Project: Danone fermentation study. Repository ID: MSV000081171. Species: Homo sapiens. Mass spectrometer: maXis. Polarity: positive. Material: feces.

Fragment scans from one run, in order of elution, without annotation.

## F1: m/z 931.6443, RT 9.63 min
175.1322 (2)
447.2940 (2)
505.3362 (2)
563.3770 (2)
679.4611 (3)
928.1432 (5)
928.6417 (4)
929.1640 (19)
929.6709 (18)
931.6461 (100)

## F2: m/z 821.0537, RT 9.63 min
87.0452 (11)
99.0822 (11)
157.1240 (24)
233.1788 (12)
235.1584 (12)
337.1019 (13)
797.5591 (11)
818.0758 (30)
818.5844 (16)
821.0551 (100)

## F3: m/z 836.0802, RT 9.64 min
81.0308 (21)
99.0824 (20)
117.0907 (27)
175.1347 (23)
496.3288 (27)
525.3505 (24)
525.8510 (20)
621.4209 (21)
737.5055 (23)
836.0821 (100)

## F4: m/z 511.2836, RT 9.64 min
142.9388 (100)
144.9283 (8)
160.9489 (11)
283.2834 (8)
347.0307 (7)
508.5534 (12)
508.5952 (30)
509.3446 (7)
509.5002 (10)
509.5771 (9)

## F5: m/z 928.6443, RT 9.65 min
87.0441 (83)
117.0921 (32)
175.1330 (52)
447.2916 (37)
563.3773 (32)
679.4574 (36)
737.5021 (32)
795.5501 (28)
907.6119 (30)
928.6520 (100)

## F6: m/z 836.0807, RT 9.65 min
99.0796 (30)
117.0914 (22)
157.1228 (27)
175.1315 (31)
389.2488 (21)
438.2921 (25)
563.3738 (19)
833.0886 (20)
833.5980 (21)
836.0801 (100)

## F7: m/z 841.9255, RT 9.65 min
99.0796 (6)
244.1698 (5)
438.8031 (6)
641.9407 (5)
737.5107 (5)
757.5073 (5)
795.5479 (6)
839.9315 (26)
840.2659 (29)
841.9171 (100)

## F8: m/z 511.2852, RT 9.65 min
142.9377 (100)
254.2501 (63)
255.2522 (21)
282.2831 (41)
299.3087 (13)
508.5776 (38)
509.4416 (17)
509.5089 (42)
509.5853 (18)
511.2813 (24)

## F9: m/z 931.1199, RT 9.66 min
87.0444 (11)
117.0894 (3)
175.1328 (4)
907.6182 (7)
908.1158 (5)
908.6089 (4)
928.1415 (28)
928.6467 (30)
929.1559 (33)
931.1240 (100)

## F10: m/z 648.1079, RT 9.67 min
81.0318 (4)
117.0928 (4)
337.1041 (100)
338.1073 (10)
648.1107 (31)

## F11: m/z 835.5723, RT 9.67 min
99.0800 (15)
117.0932 (22)
157.1204 (27)
175.1331 (18)
215.1510 (15)
467.8124 (17)
554.3634 (14)
833.1013 (15)
833.5901 (15)
835.5781 (100)

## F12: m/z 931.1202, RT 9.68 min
87.0445 (8)
229.1424 (2)
621.4160 (2)
907.6158 (10)
908.1148 (8)
908.6243 (5)
928.1434 (31)
928.6434 (34)
929.1500 (23)
931.1226 (100)

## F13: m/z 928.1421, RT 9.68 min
81.0311 (11)
87.0434 (58)
99.0803 (11)
533.3292 (10)
907.6210 (38)
908.1178 (20)
908.6393 (11)
925.6872 (10)
926.1644 (17)
928.1482 (100)

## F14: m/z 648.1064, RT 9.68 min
117.0909 (8)
233.1784 (3)
244.1657 (5)
273.1880 (6)
291.2180 (3)
337.1041 (100)
338.1096 (11)
645.4997 (4)
646.4502 (4)
648.1068 (66)

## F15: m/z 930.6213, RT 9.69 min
87.0439 (11)
99.0787 (2)
117.0929 (3)
907.6179 (5)
908.1226 (5)
908.6169 (3)
927.1797 (2)
928.1462 (31)
928.6467 (33)
930.6215 (100)

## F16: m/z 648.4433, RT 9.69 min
117.0908 (5)
186.1234 (6)
215.1461 (4)
247.8281 (4)
267.1841 (4)
337.1039 (100)
338.1082 (15)
646.4504 (5)
648.4445 (64)

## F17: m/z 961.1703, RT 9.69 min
117.0910 (4)
233.1794 (4)
337.1019 (5)
505.3268 (3)
957.6830 (10)
958.1851 (17)
958.3287 (4)
958.6867 (21)
959.6548 (26)
961.1714 (100)

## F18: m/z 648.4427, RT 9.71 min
117.0925 (4)
175.1321 (5)
186.1267 (7)
215.1449 (5)
244.1659 (5)
267.1816 (4)
337.1044 (100)
338.1074 (14)
646.4551 (6)
648.4437 (97)

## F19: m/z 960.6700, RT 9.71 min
175.1357 (3)
233.1736 (3)
621.4166 (5)
795.5551 (3)
796.5429 (2)
931.1429 (2)
957.6777 (4)
958.1856 (15)
958.6932 (21)
960.6670 (100)

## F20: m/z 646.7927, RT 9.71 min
117.0927 (14)
175.1340 (7)
233.1757 (6)
244.1613 (9)
302.2132 (6)
337.1047 (100)
338.1073 (7)
409.7683 (8)
447.2994 (6)
621.4252 (6)

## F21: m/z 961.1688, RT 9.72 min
117.0889 (6)
175.1312 (3)
957.1763 (3)
957.6835 (5)
957.9818 (2)
958.1856 (13)
958.6895 (18)
959.1929 (10)
959.6546 (20)
961.1680 (100)

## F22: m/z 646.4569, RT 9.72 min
99.0820 (12)
117.0926 (22)
157.1042 (12)
175.1340 (12)
186.1263 (17)
215.1435 (13)
305.8792 (12)
337.1033 (100)
447.2980 (11)
646.4543 (17)

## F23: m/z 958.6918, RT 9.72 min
101.0954 (17)
117.0902 (27)
233.1752 (19)
337.1041 (17)
505.3463 (18)
563.3784 (16)
621.4138 (22)
795.5425 (31)
955.7029 (22)
958.6880 (100)

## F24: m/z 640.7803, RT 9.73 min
117.0906 (100)
186.1233 (55)
233.1773 (43)
267.1782 (53)
273.1879 (66)
637.1956 (49)
637.4436 (82)
637.6767 (60)
638.0907 (90)
638.4257 (61)

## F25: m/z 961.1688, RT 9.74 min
117.0926 (3)
233.1771 (2)
563.3783 (2)
795.5381 (3)
957.6451 (2)
958.1902 (17)
958.6924 (20)
959.1895 (9)
959.6583 (12)
961.1708 (100)

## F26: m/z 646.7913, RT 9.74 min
117.0882 (11)
175.1337 (24)
186.1264 (22)
215.1459 (14)
247.8335 (15)
267.1769 (9)
313.1969 (9)
337.1032 (100)
389.2492 (13)
447.2942 (10)

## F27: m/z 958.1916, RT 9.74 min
117.0913 (26)
175.1333 (22)
337.1100 (17)
505.3387 (23)
563.3776 (18)
679.4549 (34)
737.4974 (25)
795.5443 (18)
956.2086 (20)
958.1833 (100)

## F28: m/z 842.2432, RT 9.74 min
117.0906 (6)
525.3477 (6)
554.3788 (6)
583.3927 (9)
737.5113 (6)
795.5388 (8)
839.9266 (18)
840.2650 (25)
840.5957 (18)
842.2499 (100)

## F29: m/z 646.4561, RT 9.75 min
81.0311 (17)
117.0906 (27)
186.1247 (20)
244.1679 (28)
267.1776 (21)
302.2124 (17)
305.8686 (16)
337.1054 (100)
621.4244 (17)
646.4490 (15)

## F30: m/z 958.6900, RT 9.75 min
115.0746 (13)
117.0924 (11)
445.2834 (11)
563.3888 (13)
621.4205 (13)
679.4670 (23)
737.5053 (27)
795.5541 (16)
957.1619 (11)
958.6935 (100)
